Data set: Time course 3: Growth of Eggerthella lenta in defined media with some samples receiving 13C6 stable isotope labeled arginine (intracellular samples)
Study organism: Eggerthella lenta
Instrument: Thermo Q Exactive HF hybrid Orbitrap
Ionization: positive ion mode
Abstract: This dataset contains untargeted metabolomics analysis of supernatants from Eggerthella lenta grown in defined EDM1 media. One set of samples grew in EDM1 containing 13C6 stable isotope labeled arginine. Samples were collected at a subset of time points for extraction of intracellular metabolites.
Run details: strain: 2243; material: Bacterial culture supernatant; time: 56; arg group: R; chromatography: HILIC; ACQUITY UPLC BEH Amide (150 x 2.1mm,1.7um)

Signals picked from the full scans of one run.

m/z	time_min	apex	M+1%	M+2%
105.0449	9.48	2.0e5	-	-
214.0638	9.48	1.6e5	-	-
196.1794	9.48	1.5e5	-	-
129.1136	9.48	7.6e4	-	-
219.0483	9.48	5.9e4	-	-
522.9698	9.48	4.2e4	-	-
231.1029	9.49	7.4e4	-	-
424.9927	9.49	7.1e4	-	-
305.1459	9.50	1.7e5	-	-
119.0856	9.50	8.2e4	-	-
348.8579	9.50	5.8e4	-	-
121.9663	9.50	5.6e4	-	-
159.0765	9.51	4.3e5	-	-
106.0864	9.51	1.2e5	-	-
214.1294	9.51	7.4e4	-	-
197.1687	9.51	6.6e4	-	-
139.0503	9.51	6.2e4	-	-
166.0980	9.51	4.2e4	-	-
87.0918	9.52	6.2e5	-	-
90.0551	9.52	5.0e5	-	-
169.0947	9.52	3.5e5	-	-
142.0038	9.52	1.8e5	-	-
101.1074	9.52	1.5e5	-	-
186.1492	9.52	8.1e4	-	-
234.1153	9.52	6.6e4	-	-
136.0219	9.52	5.2e4	-	-
129.1025	9.53	3.8e5	-	-
214.1475	9.53	3.5e5	-	-
148.1101	9.53	1.6e5	-	-
140.9959	9.53	7.5e4	-	-
102.0914	9.53	7.2e4	-	-
91.0543	9.53	5.2e4	-	-
112.0756	9.53	5.0e4	-	-
127.0868	9.53	4.9e4	-	-
150.1128	9.53	4.8e4	-	-
214.0672	9.54	2.2e5	-	-
214.1090	9.55	3.6e5	-	-
133.5297	9.55	1.7e5	-	-
78.0422	9.55	5.4e4	-	-
116.0932	9.56	7.2e5	-	-
120.1035	9.56	5.8e5	-	-
115.0906	9.56	5.0e5	-	-
117.0763	9.56	3.3e5	-	-
115.1094	9.56	2.2e5	-	-
287.1699	9.56	6.9e4	-	-
233.0223	9.57	1.5e5	-	-
92.0370	9.57	1.5e5	-	-
74.0239	9.57	1.2e5	-	-
319.1068	9.57	1.1e5	-	-
197.1674	9.57	8.0e4	-	-
137.1107	9.57	7.5e4	-	-
167.1543	9.57	7.0e4	-	-
155.0792	9.59	4.9e5	-	-
71.0686	9.59	4.8e5	-	-
60.0446	9.59	4.2e5	-	-
98.0602	9.59	3.6e5	-	-
88.0758	9.59	2.4e5	-	-
132.6659	9.59	1.6e5	-	-
115.7192	9.59	1.3e5	-	-
167.0896	9.59	1.1e5	-	-
321.1070	9.59	1.1e5	-	-
157.0974	9.59	7.2e4	-	-
111.0918	9.59	2.2e5	-	-
385.1462	9.59	1.9e5	-	-
483.1231	9.59	1.7e5	-	-
116.4247	9.59	1.2e5	-	-
214.9775	9.59	1.1e5	-	-
213.2076	9.59	1.1e5	-	-
77.0389	9.60	7.3e5	-	-
113.0711	9.60	5.3e5	7	29
214.0342	9.60	3.4e5	-	-
120.0657	9.60	2.9e5	-	-
214.1500	9.60	2.6e5	-	-
198.1768	9.60	2.1e5	-	-
132.6674	9.60	1.0e5	-	-
73.0761	9.60	9.5e4	-	-
106.0500	9.60	7.2e4	-	-
417.0836	9.62	1.8e5	-	-
214.0621	9.62	1.3e5	-	-
116.4227	9.62	1.0e5	-	-
196.1804	9.63	1.5e5	-	-
111.0554	9.63	8.8e4	-	-
196.1532	9.63	7.2e4	-	-
159.0266	9.63	6.2e4	-	-
214.1468	9.65	3.8e5	11	-
191.1144	9.65	6.0e4	-	-
213.9739	9.65	5.6e4	-	-
77.0389	9.65	7.0e5	-	-
186.9812	9.65	2.7e5	-	-
143.9592	9.65	2.4e5	-	-
282.0581	9.65	1.9e5	-	-
214.9719	9.65	1.8e5	-	-
117.0680	9.65	1.4e5	-	-
235.0223	9.65	1.0e5	-	-
419.0841	9.65	9.9e4	-	-
145.9547	9.65	9.1e4	-	-
95.0604	9.65	8.7e4	-	-
116.9720	9.65	7.7e4	-	-
98.9614	9.65	7.5e4	-	-
235.1295	9.65	6.7e4	-	-
157.1336	9.65	5.4e4	-	-
114.9564	9.65	5.4e4	-	-
606.3703	9.65	4.8e4	-	-
195.1227	9.65	4.6e4	-	-
184.9857	9.67	6.8e5	-	-
87.0918	9.67	6.0e5	-	-
110.0714	9.67	3.1e5	-	-
139.9881	9.67	2.2e5	-	-
214.1122	9.67	2.0e5	-	-
286.9938	9.67	9.9e4	-	-
196.1561	9.67	7.9e4	-	-
175.1102	9.67	6.7e4	-	-
142.9915	9.67	6.2e4	-	-
117.1387	9.67	5.3e4	-	-
141.9835	9.68	8.6e4	-	-
384.9712	9.68	7.6e4	-	-
140.9958	9.70	1.5e5	-	-
169.0973	9.70	5.2e4	-	-
482.9487	9.70	4.8e4	-	-
213.9759	9.70	4.7e4	-	-
134.0812	9.71	3.4e5	-	-
158.0234	9.71	1.4e5	-	-
106.0864	9.71	1.2e5	-	-
382.9709	9.71	9.5e4	-	-
214.0569	9.71	8.9e4	-	-
284.9937	9.71	8.2e4	-	-
214.1261	9.71	8.1e4	-	-
236.9568	9.71	7.5e4	-	-
373.0153	9.71	6.1e4	-	-
139.0503	9.71	5.1e4	-	-
214.0431	9.72	4.1e4	-	-
214.1193	9.73	8.9e4	-	-
185.9886	9.73	4.1e4	-	-
88.0757	9.74	2.1e5	-	-
233.1220	9.74	6.6e4	-	-
293.9078	9.74	5.1e4	-	-
664.1181	9.75	6.0e4	-	-
220.1704	9.75	5.1e4	-	-
192.1015	9.75	4.5e4	-	-
133.0318	9.75	4.5e4	-	-
60.0639	9.75	4.2e4	-	-
198.1813	9.76	1.6e5	-	-
216.0807	9.76	1.2e5	-	-
196.1836	9.76	7.4e4	-	-
680.1116	9.76	6.9e4	-	-
197.1684	9.79	8.1e4	-	-
198.1769	9.80	2.5e5	-	-
291.9068	9.81	1.3e5	-	-
193.9297	9.81	1.0e5	-	-
98.0713	9.81	9.5e4	-	-
158.0193	9.81	6.5e4	-	-
200.0744	9.81	5.8e4	-	-
213.8684	9.81	4.5e4	-	-
220.8915	9.81	4.5e4	-	-
60.0446	9.82	4.0e5	-	-
214.0703	9.82	3.6e5	-	-
150.0584	9.82	2.1e5	-	-
136.0619	9.82	1.9e5	-	-
142.9481	9.82	1.5e5	-	-
114.0663	9.82	1.4e5	-	-
348.8576	9.82	1.3e5	-	-
140.9959	9.82	1.2e5	-	-
124.0871	9.82	1.1e5	-	-
215.0806	9.82	1.1e5	-	-
146.9805	9.83	3.9e5	-	-
158.0241	9.83	1.5e5	-	-
214.9778	9.83	9.1e4	-	-
213.9679	9.83	5.0e4	-	-
462.1475	9.83	4.5e4	-	-
185.9832	9.83	4.2e4	-	-
370.8399	9.84	6.4e4	-	-
158.0360	9.84	5.7e4	-	-
157.0836	9.86	4.5e4	-	-
214.0638	9.87	1.7e5	-	-
218.1535	9.87	5.9e4	-	-
214.0674	9.88	2.5e5	-	-
608.0894	9.88	1.5e5	-	-
70.0652	9.89	4.8e5	-	-
214.1498	9.89	2.6e5	-	-
490.9049	9.89	5.5e4	-	-
263.0133	9.90	6.0e5	5	7
110.0714	9.90	1.1e5	-	-
60.2568	9.90	1.1e5	-	-
138.1141	9.90	9.9e4	-	-
122.0812	9.90	8.1e4	-	-
392.9279	9.90	6.7e4	-	-
481.0556	9.90	6.5e4	-	-
294.9508	9.90	6.4e4	-	-
60.0558	9.90	6.0e4	-	-
151.9836	9.90	5.0e4	-	-
214.0340	9.91	3.6e5	12	-
159.0765	9.91	3.5e5	-	-
60.2578	9.91	1.2e5	-	-
213.2068	9.91	9.9e4	-	-
214.9776	9.91	9.8e4	-	-
591.1112	9.91	6.0e4	-	-
132.1048	9.91	5.6e4	-	-
195.1230	9.91	4.8e4	-	-
154.0445	9.91	4.5e4	-	-
200.1641	9.91	4.2e4	-	-
